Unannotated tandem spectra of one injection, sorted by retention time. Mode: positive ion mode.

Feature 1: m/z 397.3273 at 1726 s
[92.056:5] | [98.095:6] | [107.081:11] | [109.050:5] | [112.076:4] | [117.100:5] | [128.148:4] | [133.056:5] | [143.064:4] | [163.139:4] | [256.172:4] | [259.210:6] | [273.178:7] | [275.212:4] | [277.217:24] | [278.226:5] | [291.193:7] | [295.234:24] | [303.268:5] | [306.245:4] | [309.249:7] | [341.232:4] | [357.148:100] | [358.147:19] | [362.288:5] | [365.298:5] | [378.334:5] | [395.336:4]

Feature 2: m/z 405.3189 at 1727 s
[95.047:41] | [111.005:30] | [129.010:27] | [130.021:21] | [143.073:38] | [209.914:25] | [256.223:23] | [270.073:34] | [281.246:55] | [285.179:24] | [287.039:30] | [295.232:27] | [299.258:41] | [308.224:28] | [317.126:33] | [341.122:24] | [349.173:29] | [355.265:23] | [356.284:28] | [359.242:31] | [368.343:31] | [369.235:36] | [374.344:20] | [387.262:24] | [387.350:21] | [389.225:24] | [403.310:23] | [403.416:100]

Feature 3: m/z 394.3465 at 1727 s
[105.072:11] | [107.080:33] | [109.106:14] | [111.109:11] | [116.059:11] | [127.170:11] | [128.043:7] | [181.122:10] | [251.045:21] | [257.773:9] | [268.203:7] | [277.219:13] | [280.199:11] | [292.176:8] | [295.216:41] | [301.260:25] | [305.045:10] | [317.265:17] | [331.253:9] | [347.285:10] | [359.297:16] | [360.326:10] | [361.204:9] | [368.220:8] | [377.319:100] | [378.350:13] | [378.960:15] | [379.337:25]

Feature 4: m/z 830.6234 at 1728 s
[122.107:6] | [130.034:5] | [265.198:7] | [269.311:5] | [292.238:7] | [341.120:7] | [344.302:5] | [357.144:28] | [368.262:5] | [373.100:6] | [382.311:6] | [383.114:5] | [386.785:6] | [413.289:5] | [421.286:6] | [463.323:6] | [533.184:5] | [537.414:5] | [560.927:8] | [575.156:5] | [591.520:9] | [617.937:5] | [691.533:9] | [716.457:5] | [813.605:5] | [814.602:8] | [815.616:5] | [830.620:100]

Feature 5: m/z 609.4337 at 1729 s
[97.092:25] | [109.110:23] | [133.087:51] | [279.237:28] | [285.268:29] | [286.277:60] | [292.708:25] | [293.206:22] | [295.225:22] | [296.188:25] | [299.066:29] | [305.738:22] | [309.261:47] | [321.119:22] | [323.976:26] | [329.306:58] | [330.298:26] | [338.307:22] | [340.287:48] | [353.217:100] | [354.367:27] | [356.080:22] | [377.190:24] | [396.271:24] | [397.236:30] | [457.063:40] | [575.466:28] | [607.410:26]

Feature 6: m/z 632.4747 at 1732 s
[119.085:10] | [261.219:9] | [279.188:9] | [287.225:16] | [291.233:40] | [292.234:20] | [305.244:16] | [317.249:24] | [331.266:21] | [335.255:66] | [336.248:15] | [337.212:30] | [355.210:60] | [357.157:12] | [375.305:10] | [399.246:12] | [414.368:9] | [481.351:100] | [482.355:26] | [499.353:10] | [539.401:29] | [581.520:10] | [593.443:12] | [615.454:81] | [616.448:41] | [617.421:9] | [630.463:13] | [632.470:96]

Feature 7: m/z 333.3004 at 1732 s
[89.056:47] | [95.082:51] | [96.078:60] | [97.098:47] | [101.002:48] | [107.082:46] | [112.027:51] | [119.081:49] | [121.100:47] | [144.081:53] | [161.155:8] | [191.184:48] | [255.232:39] | [302.203:39] | [316.211:35] | [331.197:100]

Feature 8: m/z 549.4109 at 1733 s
[115.080:37] | [117.088:67] | [131.051:34] | [249.121:39] | [271.200:77] | [277.220:35] | [289.212:36] | [291.221:48] | [298.350:51] | [325.263:35] | [329.221:39] | [349.257:43] | [350.260:50] | [355.273:42] | [357.146:91] | [357.250:33] | [373.108:41] | [380.286:68] | [386.312:35] | [393.251:32] | [407.273:62] | [408.246:34] | [465.330:34] | [497.438:33] | [515.401:42] | [532.183:42] | [535.463:41] | [547.356:100]

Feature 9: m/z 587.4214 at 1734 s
[93.068:37] | [105.069:67] | [117.086:71] | [121.063:39] | [150.095:30] | [261.218:35] | [269.185:40] | [285.283:36] | [287.241:30] | [291.230:100] | [293.175:54] | [305.249:60] | [306.232:30] | [307.300:70] | [309.191:31] | [311.184:48] | [327.204:53] | [349.259:40] | [353.209:42] | [355.203:64] | [369.271:30] | [437.317:61] | [513.376:31] | [533.359:35] | [570.441:31] | [571.413:47] | [572.415:48] | [573.386:42]

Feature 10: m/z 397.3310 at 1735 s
[93.064:2] | [98.094:9] | [99.072:3] | [101.050:3] | [105.065:4] | [109.087:3] | [130.132:2] | [141.124:4] | [250.254:3] | [271.190:4] | [277.212:15] | [283.251:7] | [295.226:26] | [296.231:8] | [301.293:2] | [309.253:4] | [318.179:3] | [332.020:3] | [357.145:100] | [358.146:15] | [361.269:4] | [363.297:4] | [365.290:8] | [367.331:3] | [378.312:4] | [379.307:4] | [380.393:4] | [395.313:4]

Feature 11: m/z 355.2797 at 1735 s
[95.087:2] | [105.067:2] | [109.099:1] | [147.115:1] | [201.021:1] | [261.109:1] | [270.028:1] | [277.293:1] | [285.245:1] | [289.171:2] | [291.281:1] | [293.289:2] | [296.115:1] | [307.151:1] | [313.267:1] | [319.221:2] | [321.264:1] | [322.312:2] | [323.241:2] | [324.321:1] | [337.303:4] | [338.206:1] | [338.742:1] | [340.345:2] | [353.306:1] | [353.420:1] | [355.281:100]

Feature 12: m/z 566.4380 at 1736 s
[95.083:5] | [105.064:12] | [107.089:5] | [109.099:4] | [171.106:3] | [261.215:3] | [284.166:4] | [298.339:7] | [299.337:3] | [309.267:3] | [312.336:6] | [327.203:5] | [353.219:3] | [355.260:91] | [356.267:5] | [357.144:27] | [357.279:5] | [370.293:3] | [373.276:26] | [398.193:3] | [402.264:4] | [422.299:3] | [442.232:3] | [513.379:7] | [542.018:5] | [553.405:3] | [563.802:3] | [564.604:100]

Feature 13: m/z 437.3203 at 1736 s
[98.021:1] | [105.056:1] | [107.084:4] | [109.092:4] | [111.082:1] | [116.051:2] | [133.077:1] | [169.093:1] | [187.111:1] | [283.208:9] | [284.203:2] | [285.219:4] | [314.100:2] | [324.074:4] | [325.267:1] | [340.147:2] | [351.083:2] | [357.144:19] | [383.327:5] | [384.325:2] | [398.171:2] | [419.260:13] | [420.279:2] | [421.281:4] | [422.278:3] | [422.390:1] | [435.292:3] | [437.321:100]

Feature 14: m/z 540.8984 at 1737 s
[97.056:8] | [105.073:18] | [106.068:8] | [119.046:9] | [122.104:12] | [133.095:14] | [176.118:11] | [270.030:11] | [273.122:9] | [283.266:25] | [292.053:48] | [298.352:9] | [306.084:8] | [315.183:8] | [321.220:10] | [349.201:8] | [355.252:9] | [357.139:28] | [357.269:9] | [358.159:14] | [413.321:17] | [426.118:25] | [444.237:8] | [503.351:8] | [505.311:9] | [538.590:100] | [539.330:11] | [539.397:10]

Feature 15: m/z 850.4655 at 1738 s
[100.102:38] | [257.167:28] | [283.255:31] | [287.138:25] | [292.060:65] | [313.162:51] | [313.278:29] | [314.152:33] | [317.110:45] | [332.170:32] | [333.138:33] | [357.134:34] | [358.146:36] | [373.196:44] | [400.343:29] | [402.228:100] | [415.223:69] | [415.319:29] | [416.244:45] | [423.311:33] | [441.221:30] | [446.195:37] | [506.216:27] | [541.342:27] | [558.400:29] | [572.440:27] | [580.516:33] | [792.199:29]

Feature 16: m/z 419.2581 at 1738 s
[91.048:10] | [105.073:6] | [107.042:6] | [108.037:5] | [111.002:8] | [111.074:9] | [121.043:8] | [121.099:11] | [123.081:5] | [203.109:6] | [260.227:6] | [270.113:6] | [273.210:6] | [277.215:79] | [278.213:13] | [281.251:5] | [288.077:10] | [295.224:95] | [296.224:9] | [302.099:73] | [303.120:10] | [347.307:9] | [365.307:100] | [366.310:43] | [367.318:7] | [376.240:5] | [402.152:5] | [417.294:8]

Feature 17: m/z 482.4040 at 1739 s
[93.062:3] | [97.101:4] | [103.053:4] | [105.066:10] | [111.060:4] | [113.067:5] | [133.086:22] | [271.257:15] | [272.260:4] | [283.172:59] | [284.189:9] | [297.069:4] | [315.287:21] | [316.293:5] | [345.255:5] | [357.140:5] | [358.141:4] | [377.320:5] | [393.347:4] | [403.326:4] | [421.343:8] | [441.301:4] | [447.368:5] | [465.378:100] | [466.373:17] | [480.403:14] | [480.536:6] | [482.403:7]

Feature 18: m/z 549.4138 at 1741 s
[101.078:16] | [109.091:30] | [115.072:33] | [117.087:100] | [175.138:18] | [268.278:15] | [271.156:16] | [285.164:17] | [291.209:53] | [293.242:25] | [297.326:15] | [337.244:20] | [346.274:16] | [349.254:37] | [353.215:24] | [357.143:21] | [371.286:15] | [374.269:16] | [399.301:20] | [405.281:17] | [407.302:56] | [408.297:21] | [419.263:19] | [465.345:24] | [466.348:22] | [497.300:17] | [517.379:41] | [547.343:38]

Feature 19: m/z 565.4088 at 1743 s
[100.078:18] | [103.060:19] | [117.086:23] | [119.079:20] | [280.188:18] | [285.269:59] | [289.266:18] | [296.335:29] | [298.350:69] | [309.189:43] | [312.319:40] | [313.320:34] | [314.328:33] | [316.713:18] | [329.306:68] | [337.245:22] | [355.298:18] | [357.150:100] | [371.257:22] | [373.110:24] | [373.274:29] | [374.262:30] | [384.190:18] | [407.312:26] | [503.302:19] | [547.332:52] | [562.565:22] | [563.582:30]

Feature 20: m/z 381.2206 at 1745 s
[102.049:41] | [105.052:20] | [123.110:21] | [125.090:45] | [171.120:31] | [189.102:41] | [277.172:26] | [299.220:100] | [301.266:24] | [302.135:24] | [303.220:41] | [310.264:32] | [321.213:45] | [324.161:27] | [334.267:38] | [334.378:29] | [335.243:26] | [337.042:41] | [341.241:21] | [349.305:34] | [351.366:30] | [355.341:38] | [361.404:41] | [363.301:69] | [364.365:62] | [365.301:59] | [379.257:60] | [379.381:40]

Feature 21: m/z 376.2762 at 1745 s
[99.041:4] | [110.070:3] | [123.072:3] | [153.070:2] | [159.097:4] | [251.038:3] | [281.252:4] | [299.022:3] | [299.219:100] | [299.979:3] | [300.224:14] | [301.226:4] | [303.177:3] | [305.208:2] | [318.195:3] | [321.323:4] | [325.309:3] | [335.138:3] | [338.037:2] | [341.291:2] | [344.245:3] | [353.747:2] | [357.658:2] | [359.089:3] | [360.086:2] | [369.217:4] | [374.274:3] | [374.383:6]

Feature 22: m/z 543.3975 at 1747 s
[105.063:39] | [112.095:22] | [119.084:14] | [265.170:36] | [291.231:18] | [292.056:100] | [293.159:18] | [298.339:14] | [302.274:14] | [305.239:15] | [311.183:45] | [327.195:30] | [329.296:17] | [355.272:19] | [371.286:16] | [381.227:18] | [391.289:18] | [415.263:15] | [416.282:17] | [441.427:16] | [503.296:21] | [511.365:38] | [526.379:17] | [527.399:34] | [528.394:18] | [540.539:49] | [541.434:23] | [541.536:30]

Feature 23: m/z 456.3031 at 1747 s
[107.095:3] | [110.057:2] | [119.083:3] | [129.064:2] | [133.110:3] | [277.215:4] | [280.247:5] | [285.126:2] | [290.693:3] | [293.302:2] | [298.271:100] | [299.278:9] | [300.283:3] | [301.229:4] | [302.217:4] | [319.276:3] | [323.237:2] | [340.708:2] | [357.153:4] | [362.249:2] | [385.308:2] | [402.433:2] | [413.315:2] | [414.360:2] | [441.115:2] | [453.524:4] | [454.416:4] | [456.298:30]

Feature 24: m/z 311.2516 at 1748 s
[91.043:4] | [105.033:26] | [116.126:5] | [148.148:2] | [202.090:9] | [266.161:3] | [268.263:9] | [270.982:6] | [296.045:7] | [308.795:2] | [309.147:20] | [311.248:100]

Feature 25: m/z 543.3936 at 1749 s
[105.068:94] | [107.076:36] | [119.087:27] | [133.086:81] | [285.272:53] | [291.238:100] | [292.058:93] | [298.339:40] | [301.249:25] | [305.241:35] | [306.239:26] | [311.183:27] | [329.306:56] | [335.245:25] | [357.149:53] | [358.149:27] | [397.293:29] | [407.337:39] | [419.285:27] | [426.111:52] | [451.338:32] | [459.291:30] | [478.123:43] | [493.403:29] | [527.399:81] | [540.556:60] | [541.407:28] | [541.543:39]

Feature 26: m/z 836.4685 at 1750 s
[143.104:23] | [299.151:40] | [308.235:24] | [313.050:23] | [313.157:80] | [314.164:100] | [315.169:36] | [319.236:23] | [327.741:27] | [346.272:26] | [355.071:22] | [355.288:26] | [388.192:22] | [401.212:100] | [402.212:47] | [413.234:23] | [415.219:70] | [416.230:50] | [423.322:30] | [431.072:22] | [439.310:25] | [442.320:24] | [499.278:24] | [504.309:25] | [526.350:22] | [537.494:31] | [804.575:27] | [836.470:90]

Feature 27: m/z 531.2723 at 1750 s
[92.052:28] | [105.072:21] | [107.087:19] | [119.072:19] | [135.111:17] | [136.056:22] | [172.126:17] | [271.189:16] | [291.224:19] | [292.229:19] | [311.166:25] | [329.188:17] | [333.279:18] | [339.312:17] | [340.298:19] | [351.281:21] | [357.144:100] | [398.195:23] | [399.169:17] | [406.299:17] | [421.249:18] | [431.348:17] | [457.242:20] | [495.316:23] | [497.396:17] | [517.398:19] | [528.432:17] | [529.525:21]

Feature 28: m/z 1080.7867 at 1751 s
[115.078:5] | [117.087:13] | [279.118:4] | [299.226:10] | [306.260:4] | [323.246:4] | [342.260:4] | [349.264:4] | [357.147:14] | [374.186:4] | [379.194:5] | [401.177:4] | [435.384:5] | [485.297:5] | [521.025:4] | [554.274:4] | [560.256:5] | [581.415:4] | [596.355:4] | [599.260:7] | [678.325:4] | [770.526:5] | [808.641:4] | [852.132:4] | [1034.004:4] | [1064.735:4] | [1078.616:19] | [1080.786:100]

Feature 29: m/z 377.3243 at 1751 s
[95.082:21] | [97.067:18] | [105.028:16] | [106.081:16] | [109.112:25] | [121.095:15] | [138.056:13] | [156.141:18] | [159.056:15] | [197.127:12] | [279.125:10] | [283.203:21] | [293.072:18] | [299.217:100] | [300.240:19] | [300.354:22] | [323.167:23] | [324.161:14] | [324.262:12] | [328.209:18] | [331.235:20] | [334.283:14] | [335.316:18] | [338.182:18] | [344.259:11] | [359.259:22] | [360.183:13] | [362.204:17]

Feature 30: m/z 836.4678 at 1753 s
[127.040:22] | [284.724:17] | [285.132:65] | [286.133:15] | [299.155:100] | [300.172:30] | [301.131:15] | [309.215:17] | [313.160:81] | [314.159:32] | [315.324:25] | [355.170:17] | [356.359:16] | [357.153:17] | [372.214:18] | [387.204:73] | [388.201:27] | [389.216:26] | [401.220:64] | [402.221:50] | [415.234:65] | [416.235:45] | [423.303:24] | [430.292:40] | [717.718:18] | [804.576:28] | [822.578:20] | [836.474:58]

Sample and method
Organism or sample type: Bacteria (unidentified marine isolate)
Mass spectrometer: micrOTOF-Q II
This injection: insecticidal activity class: C; medium: A1 liquid medium; extract: ethyl acetate; method: C18 reverse phase, ESI positive, micrOTOF-Q II; material: bacterial culture extract
Title: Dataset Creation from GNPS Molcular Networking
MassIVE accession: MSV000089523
